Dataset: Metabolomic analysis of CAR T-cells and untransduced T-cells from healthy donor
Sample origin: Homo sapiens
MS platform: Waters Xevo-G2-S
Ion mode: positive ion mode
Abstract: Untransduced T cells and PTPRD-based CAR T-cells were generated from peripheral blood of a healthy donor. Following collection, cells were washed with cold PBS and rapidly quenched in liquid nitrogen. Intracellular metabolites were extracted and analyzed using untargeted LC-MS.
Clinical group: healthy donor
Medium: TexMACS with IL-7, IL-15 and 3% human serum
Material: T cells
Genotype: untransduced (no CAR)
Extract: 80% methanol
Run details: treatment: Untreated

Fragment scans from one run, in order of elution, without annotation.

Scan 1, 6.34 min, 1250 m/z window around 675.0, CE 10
[
#1 [85.0 41]
#2 [97.0 9]
#3 [107.0 8]
#4 [201.1 20]
#5 [279.1 22]
#6 [437.3 19]
#7 [521.3 100]
#8 [522.3 25]
#9 [555.3 24]
#10 [565.3 13]
]

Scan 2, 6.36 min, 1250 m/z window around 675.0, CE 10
[
#1 [85.0 62]
#2 [201.1 35]
#3 [279.1 37]
#4 [363.2 19]
#5 [437.3 27]
#6 [495.3 20]
#7 [521.3 100]
#8 [522.3 26]
#9 [555.3 62]
#10 [556.4 17]
]

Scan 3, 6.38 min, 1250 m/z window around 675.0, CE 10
[
#1 [85.0 90]
#2 [107.0 20]
#3 [201.1 45]
#4 [279.1 54]
#5 [363.2 34]
#6 [437.3 30]
#7 [495.3 35]
#8 [521.3 74]
#9 [555.3 100]
#10 [556.4 26]
]

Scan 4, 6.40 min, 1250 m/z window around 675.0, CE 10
[
#1 [85.0 100]
#2 [97.0 23]
#3 [201.1 53]
#4 [279.1 58]
#5 [363.2 23]
#6 [437.3 31]
#7 [495.3 31]
#8 [521.3 40]
#9 [555.3 93]
#10 [556.3 25]
]

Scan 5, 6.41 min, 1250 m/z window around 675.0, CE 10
[
#1 [85.0 100]
#2 [97.0 24]
#3 [201.1 51]
#4 [279.1 57]
#5 [377.2 30]
#6 [437.3 26]
#7 [481.3 33]
#8 [495.3 32]
#9 [555.3 64]
#10 [583.2 42]
]

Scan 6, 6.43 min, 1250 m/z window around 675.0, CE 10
[
#1 [85.0 36]
#2 [97.0 9]
#3 [201.1 18]
#4 [279.1 21]
#5 [437.3 9]
#6 [481.3 100]
#7 [482.3 25]
#8 [495.3 17]
#9 [555.3 13]
#10 [583.3 24]
]

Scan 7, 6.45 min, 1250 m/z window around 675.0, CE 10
[
#1 [85.0 3]
#2 [133.1 2]
#3 [459.3 3]
#4 [481.3 100]
#5 [481.5 4]
#6 [482.3 21]
#7 [483.3 4]
#8 [497.3 4]
]

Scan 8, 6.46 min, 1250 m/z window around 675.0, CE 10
[
#1 [133.1 3]
#2 [459.3 5]
#3 [476.3 2]
#4 [481.3 100]
#5 [481.5 5]
#6 [481.7 2]
#7 [482.3 25]
#8 [483.3 5]
#9 [497.3 5]
]

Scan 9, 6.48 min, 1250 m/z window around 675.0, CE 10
[
#1 [133.1 3]
#2 [459.3 5]
#3 [476.3 2]
#4 [481.3 100]
#5 [481.5 5]
#6 [481.7 2]
#7 [482.3 26]
#8 [483.3 5]
#9 [497.3 6]
]

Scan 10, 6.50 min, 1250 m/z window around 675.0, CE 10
[
#1 [85.0 2]
#2 [133.1 3]
#3 [459.3 5]
#4 [476.3 2]
#5 [481.3 100]
#6 [481.5 4]
#7 [481.7 2]
#8 [482.3 22]
#9 [483.3 4]
#10 [497.3 5]
]

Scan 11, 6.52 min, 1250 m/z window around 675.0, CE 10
[
#1 [85.0 5]
#2 [133.1 3]
#3 [201.1 2]
#4 [279.1 3]
#5 [459.3 4]
#6 [481.3 100]
#7 [481.5 4]
#8 [482.3 20]
#9 [483.3 4]
#10 [497.3 5]
]

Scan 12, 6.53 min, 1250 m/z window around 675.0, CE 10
[
#1 [85.0 10]
#2 [133.1 3]
#3 [201.1 5]
#4 [279.1 6]
#5 [459.3 4]
#6 [481.3 100]
#7 [481.5 3]
#8 [482.3 22]
#9 [483.3 5]
#10 [497.3 5]
]

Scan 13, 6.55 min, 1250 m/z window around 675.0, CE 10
[
#1 [85.0 16]
#2 [201.1 8]
#3 [279.1 9]
#4 [459.3 5]
#5 [481.3 100]
#6 [482.3 23]
#7 [483.3 5]
#8 [495.3 6]
#9 [497.3 6]
#10 [565.3 5]
]

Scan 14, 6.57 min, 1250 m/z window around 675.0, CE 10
[
#1 [85.0 23]
#2 [201.1 11]
#3 [279.1 13]
#4 [437.3 8]
#5 [481.3 100]
#6 [482.3 23]
#7 [495.3 24]
#8 [496.3 5]
#9 [497.3 7]
#10 [565.3 9]
]

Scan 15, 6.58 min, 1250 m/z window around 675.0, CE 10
[
#1 [85.0 30]
#2 [201.1 15]
#3 [279.1 17]
#4 [437.3 11]
#5 [481.3 100]
#6 [482.3 22]
#7 [495.3 35]
#8 [496.3 8]
#9 [497.3 8]
#10 [565.3 11]
]

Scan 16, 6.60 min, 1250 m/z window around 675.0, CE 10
[
#1 [85.0 40]
#2 [97.0 10]
#3 [107.0 9]
#4 [201.1 20]
#5 [279.1 23]
#6 [437.3 10]
#7 [481.3 100]
#8 [482.3 23]
#9 [495.3 29]
#10 [565.3 20]
]

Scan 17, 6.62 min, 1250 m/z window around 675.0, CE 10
[
#1 [85.0 55]
#2 [97.0 12]
#3 [201.1 27]
#4 [279.1 32]
#5 [481.3 100]
#6 [482.3 23]
#7 [495.3 19]
#8 [521.3 16]
#9 [565.3 54]
#10 [566.3 15]
]

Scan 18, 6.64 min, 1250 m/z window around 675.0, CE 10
[
#1 [85.0 56]
#2 [97.0 14]
#3 [107.0 13]
#4 [201.1 28]
#5 [279.1 32]
#6 [481.3 78]
#7 [482.3 18]
#8 [521.3 17]
#9 [565.3 100]
#10 [566.3 28]
]

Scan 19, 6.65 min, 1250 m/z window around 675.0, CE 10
[
#1 [85.0 33]
#2 [97.0 8]
#3 [201.1 17]
#4 [279.1 19]
#5 [481.3 34]
#6 [482.3 8]
#7 [565.3 100]
#8 [566.3 30]
#9 [599.4 21]
#10 [609.4 12]
]

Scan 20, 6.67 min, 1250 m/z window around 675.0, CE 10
[
#1 [85.0 24]
#2 [201.1 11]
#3 [279.1 14]
#4 [421.2 16]
#5 [481.3 19]
#6 [565.3 100]
#7 [566.3 29]
#8 [567.3 7]
#9 [599.4 23]
#10 [609.4 11]
]

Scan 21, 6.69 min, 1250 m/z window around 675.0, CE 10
[
#1 [85.0 28]
#2 [201.1 14]
#3 [279.1 17]
#4 [421.2 50]
#5 [422.2 10]
#6 [481.3 18]
#7 [565.3 100]
#8 [566.3 28]
#9 [599.4 26]
#10 [609.4 9]
]

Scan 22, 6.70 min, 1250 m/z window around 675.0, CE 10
[
#1 [85.0 52]
#2 [201.1 27]
#3 [279.1 30]
#4 [421.2 93]
#5 [422.2 19]
#6 [481.3 28]
#7 [539.3 14]
#8 [565.3 100]
#9 [566.3 28]
#10 [599.4 37]
]

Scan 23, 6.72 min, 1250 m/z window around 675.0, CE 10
[
#1 [85.0 100]
#2 [97.0 22]
#3 [201.1 51]
#4 [279.1 54]
#5 [421.2 99]
#6 [481.3 45]
#7 [539.3 33]
#8 [565.3 98]
#9 [566.3 29]
#10 [599.4 49]
]

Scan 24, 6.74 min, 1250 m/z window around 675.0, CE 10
[
#1 [85.0 100]
#2 [97.0 24]
#3 [107.0 21]
#4 [201.1 52]
#5 [279.1 59]
#6 [421.2 41]
#7 [481.3 38]
#8 [539.3 30]
#9 [565.3 55]
#10 [599.4 25]
]

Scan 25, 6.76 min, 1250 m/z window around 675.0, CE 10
[
#1 [85.0 100]
#2 [97.0 24]
#3 [125.0 22]
#4 [201.1 50]
#5 [279.1 61]
#6 [481.3 31]
#7 [525.3 35]
#8 [539.3 35]
#9 [565.3 34]
#10 [599.4 23]
]

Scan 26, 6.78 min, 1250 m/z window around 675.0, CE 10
[
#1 [85.0 3]
#2 [133.1 2]
#3 [503.3 3]
#4 [525.3 100]
#5 [525.6 4]
#6 [526.3 23]
#7 [527.3 5]
#8 [541.3 5]
]

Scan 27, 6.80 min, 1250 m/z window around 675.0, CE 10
[
#1 [133.1 3]
#2 [503.3 4]
#3 [520.4 3]
#4 [525.3 100]
#5 [525.6 5]
#6 [525.7 2]
#7 [526.3 26]
#8 [527.3 5]
#9 [541.3 6]
]

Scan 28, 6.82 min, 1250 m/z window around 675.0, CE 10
[
#1 [133.1 3]
#2 [503.4 5]
#3 [520.4 3]
#4 [525.3 100]
#5 [525.6 4]
#6 [525.7 2]
#7 [526.3 25]
#8 [527.3 5]
#9 [541.3 6]
]

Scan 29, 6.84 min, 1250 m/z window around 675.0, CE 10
[
#1 [85.0 3]
#2 [133.1 2]
#3 [503.4 4]
#4 [520.4 3]
#5 [525.3 100]
#6 [525.6 4]
#7 [526.3 22]
#8 [527.3 5]
#9 [541.3 5]
]

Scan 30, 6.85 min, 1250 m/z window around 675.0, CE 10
[
#1 [85.0 6]
#2 [201.1 3]
#3 [279.1 4]
#4 [503.3 4]
#5 [520.4 3]
#6 [525.3 100]
#7 [525.6 4]
#8 [526.3 23]
#9 [527.3 5]
#10 [541.3 6]
]

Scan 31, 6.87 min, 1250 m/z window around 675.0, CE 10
[
#1 [85.0 12]
#2 [201.1 7]
#3 [279.1 8]
#4 [451.3 5]
#5 [503.4 4]
#6 [525.3 100]
#7 [526.3 24]
#8 [527.3 6]
#9 [541.3 6]
#10 [609.4 4]
]

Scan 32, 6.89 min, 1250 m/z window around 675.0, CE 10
[
#1 [85.0 19]
#2 [201.1 10]
#3 [279.1 12]
#4 [451.3 6]
#5 [525.3 100]
#6 [526.3 25]
#7 [527.3 6]
#8 [539.3 7]
#9 [541.3 6]
#10 [609.4 6]
]

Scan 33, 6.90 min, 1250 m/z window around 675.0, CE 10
[
#1 [85.0 28]
#2 [201.1 14]
#3 [279.1 16]
#4 [449.3 9]
#5 [481.3 9]
#6 [525.3 100]
#7 [526.3 25]
#8 [539.3 26]
#9 [541.3 8]
#10 [609.4 9]
]

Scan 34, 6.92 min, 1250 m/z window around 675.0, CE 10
[
#1 [85.0 38]
#2 [201.1 20]
#3 [279.1 23]
#4 [449.3 9]
#5 [481.3 12]
#6 [525.3 100]
#7 [526.3 25]
#8 [539.3 37]
#9 [540.3 10]
#10 [609.4 27]
]

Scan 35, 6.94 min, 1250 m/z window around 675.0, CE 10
[
#1 [85.0 54]
#2 [201.1 25]
#3 [279.1 31]
#4 [525.3 100]
#5 [526.3 26]
#6 [539.3 29]
#7 [609.4 72]
#8 [610.4 23]
#9 [643.4 36]
#10 [653.4 17]
]

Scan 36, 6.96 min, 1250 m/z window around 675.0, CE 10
[
#1 [85.0 35]
#2 [201.1 18]
#3 [279.1 20]
#4 [525.3 51]
#5 [526.3 14]
#6 [565.3 14]
#7 [609.4 100]
#8 [610.4 32]
#9 [643.4 32]
#10 [653.4 19]
]

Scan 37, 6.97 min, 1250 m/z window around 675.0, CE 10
[
#1 [85.0 19]
#2 [201.1 10]
#3 [279.1 12]
#4 [525.3 21]
#5 [565.3 9]
#6 [609.4 100]
#7 [610.4 31]
#8 [611.4 8]
#9 [643.4 15]
#10 [653.4 9]
]

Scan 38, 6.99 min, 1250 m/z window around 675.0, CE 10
[
#1 [85.0 18]
#2 [201.1 9]
#3 [279.1 10]
#4 [525.3 16]
#5 [565.3 5]
#6 [609.4 100]
#7 [610.4 30]
#8 [611.4 8]
#9 [625.3 5]
#10 [643.4 10]
]

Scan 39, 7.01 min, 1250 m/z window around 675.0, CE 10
[
#1 [85.0 29]
#2 [97.0 7]
#3 [201.1 16]
#4 [279.1 17]
#5 [467.3 8]
#6 [525.3 20]
#7 [609.4 100]
#8 [610.4 31]
#9 [611.4 8]
#10 [643.4 10]
]

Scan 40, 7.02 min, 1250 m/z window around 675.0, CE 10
[
#1 [85.0 61]
#2 [115.1 22]
#3 [130.1 30]
#4 [201.1 32]
#5 [279.1 35]
#6 [467.3 16]
#7 [525.3 33]
#8 [583.3 16]
#9 [609.4 100]
#10 [610.4 32]
]

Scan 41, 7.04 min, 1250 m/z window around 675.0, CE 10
[
#1 [85.0 57]
#2 [115.1 68]
#3 [117.1 45]
#4 [118.1 44]
#5 [130.1 100]
#6 [132.1 46]
#7 [159.1 59]
#8 [188.1 33]
#9 [279.1 36]
#10 [609.4 51]
]

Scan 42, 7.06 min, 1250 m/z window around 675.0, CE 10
[
#1 [85.0 39]
#2 [115.1 65]
#3 [117.1 43]
#4 [118.1 43]
#5 [130.1 100]
#6 [132.1 46]
#7 [146.1 35]
#8 [159.1 65]
#9 [188.1 38]
#10 [465.3 43]
]

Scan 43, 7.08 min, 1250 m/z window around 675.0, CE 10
[
#1 [85.0 36]
#2 [115.1 43]
#3 [117.1 29]
#4 [118.1 29]
#5 [130.1 70]
#6 [132.1 31]
#7 [159.1 46]
#8 [465.3 100]
#9 [569.4 91]
#10 [570.4 28]
]

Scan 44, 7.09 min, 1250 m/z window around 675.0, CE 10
[
#1 [85.0 4]
#2 [130.1 4]
#3 [133.1 2]
#4 [465.3 10]
#5 [547.4 3]
#6 [569.4 100]
#7 [569.6 4]
#8 [570.4 26]
#9 [571.4 6]
#10 [585.3 5]
]

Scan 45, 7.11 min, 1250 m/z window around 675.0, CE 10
[
#1 [133.1 2]
#2 [465.3 2]
#3 [547.4 3]
#4 [564.4 3]
#5 [569.4 100]
#6 [569.6 4]
#7 [570.4 26]
#8 [571.4 6]
#9 [585.3 5]
]

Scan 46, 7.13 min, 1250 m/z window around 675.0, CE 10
[
#1 [85.0 2]
#2 [133.1 2]
#3 [547.4 4]
#4 [564.4 3]
#5 [569.4 100]
#6 [569.6 4]
#7 [570.4 26]
#8 [571.4 6]
#9 [585.3 6]
]

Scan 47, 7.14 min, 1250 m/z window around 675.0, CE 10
[
#1 [85.0 4]
#2 [170.1 8]
#3 [200.2 7]
#4 [547.4 4]
#5 [564.4 3]
#6 [569.4 100]
#7 [569.6 4]
#8 [570.4 25]
#9 [571.4 6]
#10 [585.3 6]
]

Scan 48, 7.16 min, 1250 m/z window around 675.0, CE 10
[
#1 [85.0 8]
#2 [143.1 6]
#3 [170.1 18]
#4 [171.1 6]
#5 [200.2 18]
#6 [451.3 5]
#7 [569.4 100]
#8 [570.4 26]
#9 [571.4 7]
#10 [585.3 6]
]

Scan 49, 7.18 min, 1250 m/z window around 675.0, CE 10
[
#1 [85.0 16]
#2 [170.1 20]
#3 [171.1 7]
#4 [200.2 21]
#5 [201.1 8]
#6 [279.1 10]
#7 [451.3 14]
#8 [569.4 100]
#9 [570.4 28]
#10 [671.3 9]
]

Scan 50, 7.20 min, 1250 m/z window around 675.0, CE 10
[
#1 [85.0 25]
#2 [170.1 14]
#3 [200.2 15]
#4 [201.1 13]
#5 [279.1 15]
#6 [451.3 14]
#7 [569.4 100]
#8 [570.4 29]
#9 [671.3 10]
#10 [687.4 11]
]

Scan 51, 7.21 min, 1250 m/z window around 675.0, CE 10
[
#1 [85.0 35]
#2 [201.1 19]
#3 [279.1 21]
#4 [435.3 22]
#5 [495.3 15]
#6 [569.4 100]
#7 [570.4 29]
#8 [583.3 26]
#9 [653.4 21]
#10 [687.4 28]
]

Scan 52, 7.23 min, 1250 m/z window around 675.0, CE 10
[
#1 [85.0 50]
#2 [201.1 25]
#3 [279.1 28]
#4 [435.3 31]
#5 [569.4 100]
#6 [570.4 29]
#7 [583.3 37]
#8 [653.4 67]
#9 [687.4 37]
#10 [697.4 28]
]

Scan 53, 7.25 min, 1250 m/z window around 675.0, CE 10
[
#1 [85.0 31]
#2 [201.1 16]
#3 [279.1 17]
#4 [569.4 44]
#5 [570.4 13]
#6 [583.3 15]
#7 [653.4 100]
#8 [654.4 33]
#9 [687.4 17]
#10 [697.4 13]
]

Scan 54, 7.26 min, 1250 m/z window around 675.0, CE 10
[
#1 [85.0 16]
#2 [201.1 9]
#3 [279.1 10]
#4 [493.3 7]
#5 [569.4 18]
#6 [609.4 8]
#7 [653.4 100]
#8 [654.4 32]
#9 [655.4 9]
#10 [687.4 6]
]

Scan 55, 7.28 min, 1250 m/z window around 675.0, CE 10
[
#1 [85.0 18]
#2 [201.1 9]
#3 [279.1 11]
#4 [493.3 5]
#5 [569.4 15]
#6 [609.4 10]
#7 [653.4 100]
#8 [654.4 32]
#9 [655.4 9]
#10 [669.4 6]
]

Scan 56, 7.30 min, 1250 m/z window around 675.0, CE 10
[
#1 [85.0 33]
#2 [97.0 7]
#3 [201.1 17]
#4 [279.1 19]
#5 [511.3 7]
#6 [569.4 22]
#7 [609.4 12]
#8 [653.4 100]
#9 [654.4 33]
#10 [655.4 9]
]

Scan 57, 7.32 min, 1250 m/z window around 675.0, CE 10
[
#1 [85.0 73]
#2 [97.0 15]
#3 [107.0 15]
#4 [201.1 36]
#5 [279.1 41]
#6 [511.3 25]
#7 [569.4 36]
#8 [627.4 15]
#9 [653.4 100]
#10 [654.4 32]
]

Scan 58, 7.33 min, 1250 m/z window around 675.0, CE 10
[
#1 [85.0 100]
#2 [97.0 21]
#3 [125.0 21]
#4 [201.1 48]
#5 [279.1 53]
#6 [511.3 41]
#7 [569.4 42]
#8 [627.4 20]
#9 [653.4 80]
#10 [654.4 25]
]

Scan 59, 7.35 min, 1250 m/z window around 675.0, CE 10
[
#1 [85.0 100]
#2 [97.0 24]
#3 [107.0 19]
#4 [201.1 48]
#5 [279.1 59]
#6 [511.3 37]
#7 [569.4 34]
#8 [613.4 19]
#9 [627.4 22]
#10 [653.4 55]
]

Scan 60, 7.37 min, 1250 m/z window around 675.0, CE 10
[
#1 [85.0 28]
#2 [201.1 14]
#3 [279.1 17]
#4 [511.3 8]
#5 [569.4 8]
#6 [613.4 100]
#7 [614.4 32]
#8 [615.4 8]
#9 [627.4 9]
#10 [653.4 11]
]

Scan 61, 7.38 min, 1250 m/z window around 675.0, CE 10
[
#1 [85.0 4]
#2 [133.1 3]
#3 [279.1 2]
#4 [591.4 3]
#5 [608.4 3]
#6 [613.4 100]
#7 [613.6 4]
#8 [614.4 28]
#9 [615.4 7]
#10 [629.4 6]
]

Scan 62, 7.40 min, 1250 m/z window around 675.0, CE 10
[
#1 [85.0 3]
#2 [133.1 3]
#3 [318.2 3]
#4 [591.4 4]
#5 [608.4 4]
#6 [613.4 100]
#7 [613.6 4]
#8 [614.4 27]
#9 [615.4 7]
#10 [629.4 6]
]

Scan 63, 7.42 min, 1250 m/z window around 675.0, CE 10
[
#1 [85.0 4]
#2 [318.2 3]
#3 [509.3 7]
#4 [591.4 4]
#5 [608.4 4]
#6 [613.4 100]
#7 [613.6 4]
#8 [614.4 27]
#9 [615.4 7]
#10 [629.4 6]
]

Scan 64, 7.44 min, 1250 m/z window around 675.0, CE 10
[
#1 [85.0 8]
#2 [279.1 4]
#3 [509.3 20]
#4 [510.3 5]
#5 [591.4 5]
#6 [608.4 5]
#7 [613.4 100]
#8 [614.4 29]
#9 [615.4 7]
#10 [629.4 7]
]

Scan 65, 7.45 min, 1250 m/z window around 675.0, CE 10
[
#1 [85.0 18]
#2 [201.1 9]
#3 [279.1 10]
#4 [509.3 29]
#5 [510.3 7]
#6 [613.4 100]
#7 [614.4 30]
#8 [615.4 8]
#9 [629.4 7]
#10 [731.5 12]
]

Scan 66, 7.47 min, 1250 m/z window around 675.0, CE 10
[
#1 [85.0 31]
#2 [201.1 15]
#3 [279.1 18]
#4 [509.3 22]
#5 [613.4 100]
#6 [614.4 31]
#7 [697.4 9]
#8 [731.5 23]
#9 [732.5 8]
#10 [741.5 13]
]

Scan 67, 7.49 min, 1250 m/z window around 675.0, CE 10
[
#1 [85.0 44]
#2 [201.1 21]
#3 [279.1 23]
#4 [509.3 16]
#5 [613.4 100]
#6 [614.4 30]
#7 [627.4 15]
#8 [697.4 24]
#9 [731.5 26]
#10 [741.5 22]
]

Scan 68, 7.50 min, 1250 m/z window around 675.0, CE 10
[
#1 [85.0 55]
#2 [201.1 28]
#3 [279.1 33]
#4 [495.3 37]
#5 [613.4 100]
#6 [614.4 29]
#7 [627.4 33]
#8 [697.4 88]
#9 [698.4 31]
#10 [731.5 21]
]

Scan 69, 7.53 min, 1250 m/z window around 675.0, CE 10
[
#1 [85.0 17]
#2 [201.1 9]
#3 [279.1 10]
#4 [360.2 9]
#5 [495.3 14]
#6 [539.3 6]
#7 [613.4 18]
#8 [697.4 100]
#9 [698.4 35]
#10 [699.4 10]
]

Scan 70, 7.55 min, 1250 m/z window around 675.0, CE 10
[
#1 [85.0 21]
#2 [201.1 11]
#3 [279.1 12]
#4 [360.2 10]
#5 [479.3 10]
#6 [613.4 16]
#7 [653.4 10]
#8 [697.4 100]
#9 [698.4 35]
#10 [699.4 10]
]

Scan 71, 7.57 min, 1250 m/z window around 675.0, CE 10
[
#1 [85.0 40]
#2 [128.1 13]
#3 [201.1 20]
#4 [279.1 21]
#5 [479.3 38]
#6 [509.3 14]
#7 [613.4 22]
#8 [653.4 21]
#9 [697.4 100]
#10 [698.4 34]
]

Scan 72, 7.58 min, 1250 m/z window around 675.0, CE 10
[
#1 [85.0 85]
#2 [128.1 24]
#3 [201.1 43]
#4 [279.1 50]
#5 [479.3 80]
#6 [537.3 31]
#7 [613.4 37]
#8 [653.4 28]
#9 [697.4 100]
#10 [698.4 36]
]

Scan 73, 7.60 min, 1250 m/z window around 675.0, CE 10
[
#1 [85.0 100]
#2 [97.0 22]
#3 [201.1 51]
#4 [279.1 58]
#5 [479.3 50]
#6 [537.3 31]
#7 [555.3 39]
#8 [613.4 34]
#9 [697.4 65]
#10 [698.4 21]
]

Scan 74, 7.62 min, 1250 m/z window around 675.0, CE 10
[
#1 [85.0 100]
#2 [97.0 21]
#3 [107.0 18]
#4 [201.1 47]
#5 [279.1 56]
#6 [465.3 24]
#7 [479.3 25]
#8 [555.3 47]
#9 [613.4 27]
#10 [697.4 46]
]

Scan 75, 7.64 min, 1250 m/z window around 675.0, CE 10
[
#1 [85.0 33]
#2 [201.1 16]
#3 [279.1 20]
#4 [465.3 8]
#5 [555.3 14]
#6 [657.4 100]
#7 [658.4 33]
#8 [659.4 9]
#9 [671.4 8]
#10 [697.4 10]
]

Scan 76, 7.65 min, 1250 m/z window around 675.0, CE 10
[
#1 [85.0 7]
#2 [133.1 3]
#3 [201.1 4]
#4 [279.1 5]
#5 [340.2 7]
#6 [652.5 4]
#7 [657.4 100]
#8 [658.4 30]
#9 [659.4 9]
#10 [673.4 7]
]

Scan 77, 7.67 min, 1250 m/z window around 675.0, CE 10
[
#1 [85.0 5]
#2 [279.1 3]
#3 [340.2 8]
#4 [635.4 4]
#5 [652.5 5]
#6 [657.4 100]
#7 [657.7 4]
#8 [658.4 29]
#9 [659.4 8]
#10 [673.4 7]
]

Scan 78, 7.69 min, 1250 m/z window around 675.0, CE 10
[
#1 [85.0 8]
#2 [279.1 5]
#3 [340.2 9]
#4 [635.4 5]
#5 [652.5 5]
#6 [657.4 100]
#7 [658.4 30]
#8 [659.4 8]
#9 [673.4 7]
#10 [775.5 5]
]

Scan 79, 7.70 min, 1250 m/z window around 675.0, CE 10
[
#1 [85.0 17]
#2 [128.1 8]
#3 [201.1 9]
#4 [279.1 10]
#5 [340.2 10]
#6 [657.4 100]
#7 [658.4 32]
#8 [659.4 9]
#9 [673.4 8]
#10 [775.5 12]
]

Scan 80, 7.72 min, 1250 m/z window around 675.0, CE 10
[
#1 [85.0 35]
#2 [128.1 9]
#3 [201.1 17]
#4 [279.1 21]
#5 [340.2 10]
#6 [553.3 31]
#7 [657.4 100]
#8 [658.4 32]
#9 [775.5 19]
#10 [785.5 15]
]

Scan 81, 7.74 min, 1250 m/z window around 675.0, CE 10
[
#1 [85.0 48]
#2 [201.1 24]
#3 [279.1 28]
#4 [553.3 100]
#5 [554.3 27]
#6 [657.4 80]
#7 [658.4 26]
#8 [741.5 20]
#9 [775.5 15]
#10 [785.5 15]
]

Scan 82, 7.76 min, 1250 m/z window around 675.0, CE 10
[
#1 [85.0 52]
#2 [201.1 25]
#3 [279.1 27]
#4 [553.3 100]
#5 [554.3 27]
#6 [657.4 58]
#7 [658.4 18]
#8 [671.4 13]
#9 [741.5 73]
#10 [742.5 28]
]

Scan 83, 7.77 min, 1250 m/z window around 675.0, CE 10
[
#1 [85.0 24]
#2 [201.1 13]
#3 [279.1 15]
#4 [382.2 15]
#5 [553.3 27]
#6 [657.4 21]
#7 [671.4 9]
#8 [741.5 100]
#9 [742.5 37]
#10 [743.5 11]
]

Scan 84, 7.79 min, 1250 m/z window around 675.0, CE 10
[
#1 [85.0 22]
#2 [201.1 11]
#3 [279.1 13]
#4 [382.2 20]
#5 [382.7 7]
#6 [553.3 11]
#7 [657.4 15]
#8 [741.5 100]
#9 [742.5 38]
#10 [743.5 11]
]

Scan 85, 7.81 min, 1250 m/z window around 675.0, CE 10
[
#1 [85.0 32]
#2 [201.1 17]
#3 [279.1 20]
#4 [382.2 20]
#5 [539.3 12]
#6 [657.4 19]
#7 [697.4 12]
#8 [741.5 100]
#9 [742.5 37]
#10 [743.5 11]
]

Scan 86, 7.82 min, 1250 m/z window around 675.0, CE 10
[
#1 [85.0 69]
#2 [201.1 38]
#3 [279.1 44]
#4 [382.2 20]
#5 [539.3 58]
#6 [583.4 23]
#7 [657.4 31]
#8 [697.4 34]
#9 [741.5 100]
#10 [742.5 38]
]

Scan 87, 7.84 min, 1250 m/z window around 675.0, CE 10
[
#1 [85.0 100]
#2 [201.1 48]
#3 [279.1 54]
#4 [435.3 22]
#5 [539.3 78]
#6 [583.4 22]
#7 [657.4 32]
#8 [697.4 37]
#9 [741.5 68]
#10 [742.5 26]
]

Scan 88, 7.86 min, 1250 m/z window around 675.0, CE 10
[
#1 [85.0 100]
#2 [97.0 20]
#3 [201.1 51]
#4 [279.1 56]
#5 [435.3 20]
#6 [539.3 41]
#7 [553.3 30]
#8 [599.4 31]
#9 [657.4 23]
#10 [741.5 41]
]

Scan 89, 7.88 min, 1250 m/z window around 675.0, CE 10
[
#1 [85.0 100]
#2 [201.1 49]
#3 [279.1 57]
#4 [523.3 76]
#5 [553.3 33]
#6 [581.4 28]
#7 [599.4 40]
#8 [701.5 62]
#9 [702.5 21]
#10 [741.5 31]
]

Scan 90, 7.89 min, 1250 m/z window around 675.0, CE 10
[
#1 [85.0 21]
#2 [201.1 11]
#3 [279.1 12]
#4 [362.2 13]
#5 [523.3 23]
#6 [599.4 9]
#7 [701.5 100]
#8 [702.5 36]
#9 [703.5 10]
#10 [819.5 11]
]

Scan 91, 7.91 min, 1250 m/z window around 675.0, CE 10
[
#1 [85.0 10]
#2 [279.1 6]
#3 [362.2 16]
#4 [362.7 6]
#5 [523.3 8]
#6 [701.5 100]
#7 [702.5 33]
#8 [703.5 10]
#9 [717.4 8]
#10 [819.5 7]
]

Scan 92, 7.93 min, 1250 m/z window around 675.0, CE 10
[
#1 [85.0 11]
#2 [201.1 6]
#3 [279.1 7]
#4 [362.2 18]
#5 [362.7 6]
#6 [701.5 100]
#7 [702.5 33]
#8 [703.5 10]
#9 [717.4 8]
#10 [819.5 7]
]

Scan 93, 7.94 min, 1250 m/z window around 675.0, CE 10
[
#1 [85.0 21]
#2 [201.1 10]
#3 [279.1 12]
#4 [362.2 20]
#5 [362.7 7]
#6 [701.5 100]
#7 [702.5 35]
#8 [703.5 10]
#9 [717.4 8]
#10 [819.5 9]
]

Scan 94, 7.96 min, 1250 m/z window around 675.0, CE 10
[
#1 [85.0 47]
#2 [128.1 16]
#3 [201.1 24]
#4 [279.1 28]
#5 [309.2 11]
#6 [362.2 19]
#7 [509.3 12]
#8 [701.5 100]
#9 [702.5 35]
#10 [819.5 12]
]

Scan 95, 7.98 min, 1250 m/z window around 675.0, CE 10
[
#1 [85.0 89]
#2 [128.1 26]
#3 [174.1 21]
#4 [201.1 43]
#5 [279.1 54]
#6 [309.2 21]
#7 [509.3 23]
#8 [701.5 100]
#9 [702.5 32]
#10 [785.5 40]
]

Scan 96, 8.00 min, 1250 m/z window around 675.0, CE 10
[
#1 [85.0 52]
#2 [201.1 26]
#3 [279.1 30]
#4 [404.2 23]
#5 [509.3 12]
#6 [701.5 36]
#7 [702.5 12]
#8 [785.5 100]
#9 [786.5 38]
#10 [787.5 12]
]

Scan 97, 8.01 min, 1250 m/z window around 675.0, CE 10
[
#1 [85.0 27]
#2 [201.1 14]
#3 [279.1 16]
#4 [404.2 30]
#5 [404.7 12]
#6 [597.4 23]
#7 [701.5 15]
#8 [785.5 100]
#9 [786.5 40]
#10 [787.5 12]
]

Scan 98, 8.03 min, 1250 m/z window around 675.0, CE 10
[
#1 [85.0 34]
#2 [201.1 18]
#3 [279.1 20]
#4 [404.2 33]
#5 [404.7 13]
#6 [597.4 54]
#7 [598.4 16]
#8 [701.5 12]
#9 [785.5 100]
#10 [786.5 40]
]

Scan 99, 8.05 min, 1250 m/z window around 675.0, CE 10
[
#1 [85.0 61]
#2 [201.1 31]
#3 [279.1 32]
#4 [404.2 35]
#5 [404.7 15]
#6 [597.4 84]
#7 [598.4 24]
#8 [701.5 17]
#9 [785.5 100]
#10 [786.5 41]
]

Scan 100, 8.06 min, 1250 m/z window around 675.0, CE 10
[
#1 [85.0 100]
#2 [201.1 52]
#3 [279.1 58]
#4 [404.2 25]
#5 [597.4 74]
#6 [598.4 21]
#7 [701.5 24]
#8 [741.5 37]
#9 [785.5 77]
#10 [786.5 30]
]

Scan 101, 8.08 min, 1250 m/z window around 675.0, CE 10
[
#1 [85.0 100]
#2 [97.0 21]
#3 [125.0 19]
#4 [201.1 57]
#5 [279.1 60]
#6 [597.4 34]
#7 [627.4 26]
#8 [701.5 22]
#9 [741.5 33]
#10 [785.5 42]
]

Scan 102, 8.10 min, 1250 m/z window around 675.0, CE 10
[
#1 [85.0 100]
#2 [201.1 53]
#3 [279.1 56]
#4 [443.3 33]
#5 [583.4 45]
#6 [627.4 24]
#7 [643.4 22]
#8 [785.5 27]
#9 [863.6 54]
#10 [864.6 24]
]

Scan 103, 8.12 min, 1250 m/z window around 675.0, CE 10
[
#1 [85.0 87]
#2 [201.1 48]
#3 [279.1 51]
#4 [443.3 45]
#5 [583.4 68]
#6 [643.4 31]
#7 [745.5 100]
#8 [746.5 37]
#9 [863.6 65]
#10 [1071.7 33]
]

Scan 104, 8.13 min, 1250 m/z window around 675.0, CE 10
[
#1 [85.0 23]
#2 [201.1 13]
#3 [279.1 14]
#4 [384.2 26]
#5 [583.4 14]
#6 [745.5 100]
#7 [746.5 37]
#8 [863.6 13]
#9 [1071.5 12]
#10 [1071.7 14]
]

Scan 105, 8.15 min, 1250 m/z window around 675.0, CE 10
[
#1 [81.0 18]
#2 [85.0 17]
#3 [99.0 29]
#4 [309.1 15]
#5 [384.2 27]
#6 [745.5 100]
#7 [746.5 36]
#8 [747.5 11]
#9 [1071.5 12]
#10 [1071.7 11]
]

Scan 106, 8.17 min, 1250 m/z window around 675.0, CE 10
[
#1 [81.0 54]
#2 [99.0 100]
#3 [118.9 25]
#4 [136.9 14]
#5 [193.0 22]
#6 [205.1 23]
#7 [267.1 12]
#8 [384.2 12]
#9 [745.5 55]
#10 [746.5 21]
]

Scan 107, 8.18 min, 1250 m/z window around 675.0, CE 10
[
#1 [81.0 52]
#2 [99.0 100]
#3 [118.9 22]
#4 [127.0 10]
#5 [136.9 14]
#6 [165.0 9]
#7 [193.0 23]
#8 [205.1 29]
#9 [267.1 16]
#10 [745.5 15]
]

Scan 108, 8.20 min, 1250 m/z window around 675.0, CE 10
[
#1 [81.0 50]
#2 [99.0 100]
#3 [118.9 20]
#4 [127.0 10]
#5 [136.9 13]
#6 [165.0 9]
#7 [193.0 21]
#8 [205.1 30]
#9 [267.1 16]
#10 [449.1 8]
]

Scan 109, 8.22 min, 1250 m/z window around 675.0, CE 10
[
#1 [81.0 46]
#2 [99.0 100]
#3 [118.9 18]
#4 [127.0 10]
#5 [136.9 12]
#6 [193.0 17]
#7 [205.1 27]
#8 [267.1 12]
#9 [829.5 21]
#10 [830.5 10]
]

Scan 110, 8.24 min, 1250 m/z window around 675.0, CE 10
[
#1 [81.0 47]
#2 [85.0 22]
#3 [99.0 100]
#4 [118.9 19]
#5 [205.1 22]
#6 [396.3 18]
#7 [426.3 23]
#8 [829.5 63]
#9 [830.5 28]
#10 [1071.7 16]
]

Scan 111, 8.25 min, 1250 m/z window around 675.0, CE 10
[
#1 [81.0 47]
#2 [85.0 44]
#3 [91.1 26]
#4 [99.0 100]
#5 [396.3 35]
#6 [426.3 38]
#7 [829.5 84]
#8 [830.5 38]
#9 [1071.5 28]
#10 [1071.7 27]
]

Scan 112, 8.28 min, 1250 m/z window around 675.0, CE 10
[
#1 [81.0 14]
#2 [85.0 21]
#3 [86.1 43]
#4 [91.1 67]
#5 [99.0 27]
#6 [233.2 57]
#7 [279.1 13]
#8 [325.3 100]
#9 [326.3 24]
#10 [641.4 16]
]

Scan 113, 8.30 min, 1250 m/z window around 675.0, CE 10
[
#1 [85.0 19]
#2 [86.1 39]
#3 [91.1 59]
#4 [99.0 18]
#5 [233.2 56]
#6 [279.1 11]
#7 [325.3 100]
#8 [326.3 24]
#9 [641.4 23]
#10 [907.6 11]
]

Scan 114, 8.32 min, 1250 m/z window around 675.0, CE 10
[
#1 [85.0 31]
#2 [86.1 36]
#3 [91.1 53]
#4 [99.0 23]
#5 [233.2 55]
#6 [325.3 100]
#7 [326.3 23]
#8 [465.3 20]
#9 [641.4 28]
#10 [907.6 19]
]

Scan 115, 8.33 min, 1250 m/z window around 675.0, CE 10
[
#1 [85.0 66]
#2 [86.1 38]
#3 [91.1 54]
#4 [99.0 38]
#5 [201.1 34]
#6 [233.2 54]
#7 [279.1 38]
#8 [325.3 100]
#9 [465.3 34]
#10 [789.5 43]
]

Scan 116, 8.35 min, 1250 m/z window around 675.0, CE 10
[
#1 [85.0 41]
#2 [91.1 19]
#3 [99.0 18]
#4 [201.1 21]
#5 [233.2 17]
#6 [279.1 23]
#7 [325.3 29]
#8 [406.3 39]
#9 [789.5 100]
#10 [790.5 41]
]

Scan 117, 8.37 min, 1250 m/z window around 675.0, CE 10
[
#1 [85.0 32]
#2 [201.1 17]
#3 [279.1 17]
#4 [325.3 15]
#5 [406.3 46]
#6 [406.8 18]
#7 [627.4 13]
#8 [789.5 100]
#9 [790.5 40]
#10 [791.5 12]
]

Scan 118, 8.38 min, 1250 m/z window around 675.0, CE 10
[
#1 [85.0 46]
#2 [201.1 24]
#3 [279.1 27]
#4 [325.3 15]
#5 [406.3 51]
#6 [406.8 19]
#7 [627.4 26]
#8 [789.5 100]
#9 [790.5 41]
#10 [1071.5 13]
]
